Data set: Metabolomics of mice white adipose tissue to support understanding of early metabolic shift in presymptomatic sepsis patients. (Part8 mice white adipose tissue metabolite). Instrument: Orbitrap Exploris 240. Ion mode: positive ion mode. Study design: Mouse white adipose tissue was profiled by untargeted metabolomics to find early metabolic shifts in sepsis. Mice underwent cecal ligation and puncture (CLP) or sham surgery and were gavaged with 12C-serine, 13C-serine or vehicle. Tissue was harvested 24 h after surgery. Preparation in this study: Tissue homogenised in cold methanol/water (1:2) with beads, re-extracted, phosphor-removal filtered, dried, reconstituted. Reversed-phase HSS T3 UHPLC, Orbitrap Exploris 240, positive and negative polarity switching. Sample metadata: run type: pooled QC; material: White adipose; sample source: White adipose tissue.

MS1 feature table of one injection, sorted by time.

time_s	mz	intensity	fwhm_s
339	295.129	4.6e5	3
339	69.045	4.3e5	9
339	136.112	7.7e4	13
340	785.452	1.8e5	5
340	673.389	1.3e5	3
340	180.102	9.1e4	6
340	673.246	8.5e4	3
340	281.150	8.2e5	3
340	217.105	5.5e5	3
340	177.112	4.3e5	3
340	398.141	2.6e5	3
340	107.070	2.6e5	5
340	785.787	1.1e5	3
340	785.285	1.1e5	4
340	212.149	1.1e5	3
340	286.176	8.6e4	3
340	673.532	7.9e4	4
341	475.312	3.3e5	3
341	265.645	2.2e5	3
341	127.075	1.1e5	5
341	335.183	7.5e4	3
342	494.261	4.1e5	3
342	241.215	2.7e5	3
342	377.146	2.2e5	3
342	137.046	1.4e5	4
342	251.078	1.2e5	3
342	437.251	4.9e5	3
342	494.746	3.7e5	3
342	395.561	2.0e5	3
342	418.907	1.2e5	3
342	402.271	1.1e5	3
343	318.191	9.4e4	3
344	203.139	6.1e5	3
344	306.197	2.0e5	3
344	286.182	1.8e5	3
344	321.882	1.8e5	3
344	321.535	1.5e5	3
344	233.149	1.2e5	3
344	246.145	4.8e5	3
344	481.798	1.8e5	3
344	104.963	1.7e5	140
344	229.118	1.0e5	3
345	256.850	7.8e5	3
345	380.193	4.0e5	3
345	300.202	2.9e5	3
345	373.281	2.2e5	3
345	250.144	8.0e4	10
346	372.170	2.6e5	3
346	293.191	1.9e5	3
346	283.175	1.7e5	3
346	558.325	1.6e5	3
346	585.375	1.4e5	3
346	263.889	1.2e5	61
346	264.188	1.2e5	3
346	505.255	1.1e5	3
346	494.766	8.1e4	3
347	664.786	8.1e5	4
347	281.150	1.9e5	3
347	528.994	1.5e5	3
347	242.150	3.6e5	3
347	595.325	2.4e5	3
347	261.145	1.0e5	3
347	423.224	9.5e4	3
347	282.142	8.4e4	3
348	237.123	8.9e5	3
348	202.107	7.1e5	3
348	90.055	4.8e5	3
348	269.159	4.6e5	5
348	243.134	3.6e5	3
348	240.079	3.0e5	3
348	184.097	2.4e5	3
348	258.074	1.5e5	3
348	265.196	1.0e5	3
348	246.114	7.7e4	3
349	118.086	9.2e5	3
349	393.253	1.4e5	3
349	379.198	1.1e5	3
349	384.115	1.1e5	3
349	196.097	9.3e5	3
349	249.127	3.5e5	3
349	228.121	2.7e5	3
349	179.070	2.6e5	3
349	517.275	1.8e5	3
349	459.257	1.8e5	3
349	265.122	1.4e5	3
349	136.076	1.0e5	3
350	196.170	2.7e5	4
350	193.138	2.2e5	3
350	234.177	2.1e5	3
350	569.084	1.4e5	2
350	467.348	1.4e5	3
350	316.170	1.2e5	3
351	189.123	2.6e5	4
351	254.094	1.5e5	2
351	165.112	8.5e4	6
351	223.108	3.9e5	3
351	568.809	2.8e5	3
351	299.190	1.9e5	3
351	373.256	1.2e5	5
351	379.542	9.9e4	3
352	132.102	4.0e5	4
352	401.287	1.6e5	3
352	225.121	1.3e5	3
352	157.134	1.2e5	4
352	185.128	8.2e4	4
353	115.039	8.0e5	3
353	300.217	7.8e5	3
353	235.111	2.5e5	3
353	145.086	2.4e5	3
353	252.109	1.4e5	4
353	127.075	9.2e4	7
353	83.086	7.8e4	4
353	609.643	2.5e5	3
353	659.823	2.4e5	4
353	304.176	1.8e5	8
353	362.759	1.2e5	3
353	306.145	9.2e4	3
353	255.132	7.3e4	3
354	135.102	1.4e5	7
354	595.302	1.2e5	3
354	157.083	8.9e4	3
355	269.159	3.6e5	3
355	270.155	2.4e5	3
355	501.754	2.3e5	3
355	281.099	2.1e5	3
355	292.201	1.7e5	2
355	660.208	1.0e5	3
355	792.249	9.0e4	4
355	792.048	7.5e4	3
355	258.170	4.4e5	4
355	300.200	1.3e5	4
355	375.767	9.9e4	3
356	293.191	5.9e5	3
356	159.102	3.5e5	3
356	85.065	3.2e5	3
356	585.375	2.8e5	3
356	264.188	2.5e5	3
356	110.060	2.0e5	3
356	276.181	1.8e5	3
356	279.198	1.2e5	3
357	231.170	7.7e5	3
357	376.187	2.2e5	3
357	389.206	2.1e5	4
357	95.060	2.0e5	4
357	344.211	2.0e5	3
357	313.122	2.0e5	4
357	755.411	1.3e5	4
358	250.093	7.7e5	3
358	351.243	4.1e5	4
358	526.361	3.9e5	4
358	344.228	3.5e5	3
358	288.192	2.7e5	3
358	414.235	2.6e5	3
358	663.143	1.8e5	3
358	662.892	1.2e5	4
358	718.128	8.2e4	4
358	199.144	7.8e4	3
358	717.877	7.8e4	3
358	361.198	1.4e5	3
358	351.693	1.3e5	3
358	735.390	1.1e5	3
359	243.134	8.9e5	3
359	261.144	5.8e5	3
359	165.112	2.6e5	3
359	183.149	1.7e5	3
359	436.782	1.4e5	3
359	103.075	1.1e5	4
359	473.572	1.1e5	3
359	643.359	7.8e4	3
359	709.855	7.5e4	5
359	360.213	7.3e4	6
360	580.620	8.5e5	3
360	86.096	5.1e5	3
360	381.225	3.3e5	3
360	225.121	2.8e5	3
360	252.159	2.2e5	5
360	870.426	2.2e5	3
360	233.149	1.9e5	3
360	434.780	1.6e5	3
360	670.900	1.5e5	3
360	503.830	1.4e5	3
360	766.454	9.4e4	5
360	658.340	9.2e4	3
360	766.741	7.8e4	3
360	766.598	7.3e4	5
360	89.060	6.3e5	3
360	261.131	4.3e5	3
360	177.112	3.3e5	3
360	362.759	2.5e5	2
360	476.624	1.5e5	2
360	670.775	1.3e5	3
360	195.114	1.1e5	3
360	685.614	1.1e5	3
360	451.265	8.7e4	3
360	774.377	8.4e4	3
360	714.934	8.1e4	3
360	186.112	7.8e4	4
361	247.129	6.7e5	3
361	538.810	4.7e5	3
361	523.805	4.2e5	3
361	375.767	1.7e5	3
361	302.207	1.5e5	3
361	267.134	1.3e5	3
361	685.365	9.4e4	3
361	178.134	8.2e4	3
362	423.258	9.3e5	3
362	584.206	5.8e5	3
362	490.269	1.6e5	3
362	648.688	1.1e5	3
362	351.912	1.0e5	3
362	692.379	1.0e5	3
362	373.245	9.9e4	3
362	274.176	2.3e5	3
362	142.159	1.2e5	3
362	208.133	1.1e5	7
363	313.186	3.6e5	4
363	771.154	2.2e5	3
363	330.212	1.4e5	5
363	770.904	1.4e5	3
364	253.118	7.6e5	3
364	295.165	5.7e5	3
364	822.735	4.0e5	3
364	410.227	3.9e5	3
364	617.554	2.2e5	3
364	616.355	1.9e5	3
364	617.302	1.9e5	2
364	347.145	1.5e5	3
364	705.847	8.4e5	3
364	606.877	6.7e5	3
364	470.900	4.7e5	3
364	404.920	2.8e5	3
364	117.091	2.5e5	7
364	469.277	2.1e5	3
364	356.211	1.2e5	3
364	171.114	1.1e5	5
364	244.154	9.9e4	3
364	648.012	7.7e4	3
365	302.219	6.2e5	3
365	280.129	5.5e5	3
365	423.001	5.2e5	3
365	423.252	5.2e5	2
365	434.780	3.0e5	3
365	500.259	2.4e5	3
365	157.084	2.0e5	8
365	371.229	1.2e5	2
366	609.848	4.3e5	3
366	571.286	3.5e5	3
366	714.680	3.4e5	3
366	494.273	3.1e5	3
366	678.291	2.6e5	3
366	350.217	2.6e5	3
366	328.160	1.7e5	3
366	407.265	1.4e5	3
366	740.439	1.1e5	3
366	740.296	9.4e4	3
366	128.107	8.3e4	66
366	740.153	7.5e4	3
366	294.145	4.5e5	3
366	223.117	2.3e5	42
366	332.218	2.0e5	3
366	594.842	1.2e5	3
366	690.380	1.1e5	4
367	676.358	4.6e5	3
367	426.505	4.2e5	3
367	426.755	4.1e5	3
367	601.330	4.0e5	3
367	135.102	3.6e5	7
367	222.149	3.5e5	3
367	113.096	3.3e5	5
367	497.278	2.8e5	3
367	359.265	2.7e5	3
367	158.118	2.6e5	5
367	388.254	2.5e5	3
367	568.338	2.0e5	3
367	203.091	1.3e5	3
367	451.266	1.2e5	3
367	219.123	1.0e5	3
367	152.128	8.3e4	6
368	225.121	5.8e5	5
368	263.142	5.2e5	3
368	313.186	3.3e5	3
368	203.139	2.4e5	5
368	466.266	2.4e5	3
368	223.108	1.8e5	3
368	290.171	1.7e5	3
368	570.306	1.7e5	3
368	177.112	1.5e5	4
368	115.075	1.5e5	4
368	348.176	1.4e5	3
368	419.244	9.5e4	3
368	414.236	4.5e5	3
368	401.251	2.0e5	3
368	276.134	1.8e5	3
368	354.285	1.1e5	325
368	69.070	9.0e4	13
369	199.058	9.3e5	5
369	585.293	7.3e5	3
369	314.181	6.8e5	3
369	297.154	5.8e5	3
369	227.079	2.9e5	3
369	282.170	2.3e5	3
369	388.234	2.2e5	3
369	445.636	2.1e5	7
369	435.271	2.0e5	3
369	158.027	1.8e5	130
369	352.187	1.5e5	3
369	302.207	1.1e5	3
369	667.951	1.0e5	6
369	685.394	1.0e5	3
369	405.778	8.5e4	3
369	320.161	7.6e4	3
370	229.155	5.7e5	5
370	368.229	4.7e5	3
370	387.272	4.5e5	3
370	302.219	3.8e5	3
370	295.165	2.9e5	3
370	721.411	1.7e5	3
370	179.128	1.6e5	3
370	370.200	1.5e5	3
370	336.232	1.5e5	3
370	669.380	7.8e4	4
370	118.086	9.1e5	62
370	532.061	6.0e5	3
370	612.665	5.0e5	3
370	574.617	4.9e5	3
370	156.180	3.2e5	3
370	546.610	2.1e5	3
370	726.050	1.9e5	3
370	827.406	1.6e5	3
370	715.403	1.3e5	3
370	184.144	1.0e5	5
370	620.807	9.5e4	3
370	129.055	7.5e4	8
371	209.138	4.2e5	3
371	144.066	2.8e5	3
371	541.650	2.0e5	3
371	185.128	1.6e5	5
371	87.044	1.2e5	4
371	177.076	1.0e5	3
372	410.719	5.3e5	3
372	546.180	3.1e5	3
372	166.086	3.1e5	3
372	547.896	2.3e5	3
372	274.176	2.1e5	3
372	296.158	2.1e5	3
372	472.769	2.0e5	3
372	478.033	2.0e5	3
372	477.908	1.7e5	3
372	479.910	1.2e5	4
372	955.057	1.0e5	3
372	332.128	9.3e4	3
372	662.303	9.3e4	3
373	639.211	5.6e5	3
373	639.378	5.3e5	3
373	569.312	4.7e5	3
373	636.874	4.5e5	3
373	766.851	4.3e5	3
373	548.182	4.0e5	4
373	548.325	3.8e5	3
373	767.052	3.3e5	3
373	546.323	3.3e5	3
373	548.039	3.2e5	3
373	546.036	3.0e5	4
373	767.252	2.9e5	3
373	764.449	2.7e5	3
373	764.049	2.7e5	3
373	764.248	2.6e5	3
373	171.115	2.6e5	3
373	639.044	2.5e5	3
373	636.708	2.4e5	3
373	639.712	2.3e5	3
373	545.894	1.9e5	3
373	479.660	1.9e5	4
373	373.245	1.9e5	3
373	958.312	1.7e5	3
373	546.466	1.7e5	3
373	305.157	1.7e5	3
373	168.099	1.6e5	3
373	954.809	1.5e5	2
373	462.890	1.5e5	3
373	766.650	1.4e5	3
373	958.563	1.3e5	3
373	767.452	1.2e5	4
373	332.182	8.6e4	6
373	548.611	8.0e4	4
373	457.254	4.5e5	3
373	394.198	3.9e5	3
373	407.265	3.2e5	3
373	593.346	2.7e5	3
373	374.238	2.7e5	4
373	472.240	2.5e5	3
373	479.785	1.9e5	4
373	357.212	1.7e5	4
373	73.065	1.6e5	3
373	109.101	1.4e5	3
373	173.081	1.3e5	3
373	607.676	1.3e5	3
373	641.547	1.2e5	3
373	190.107	1.1e5	3
373	576.370	8.3e4	6
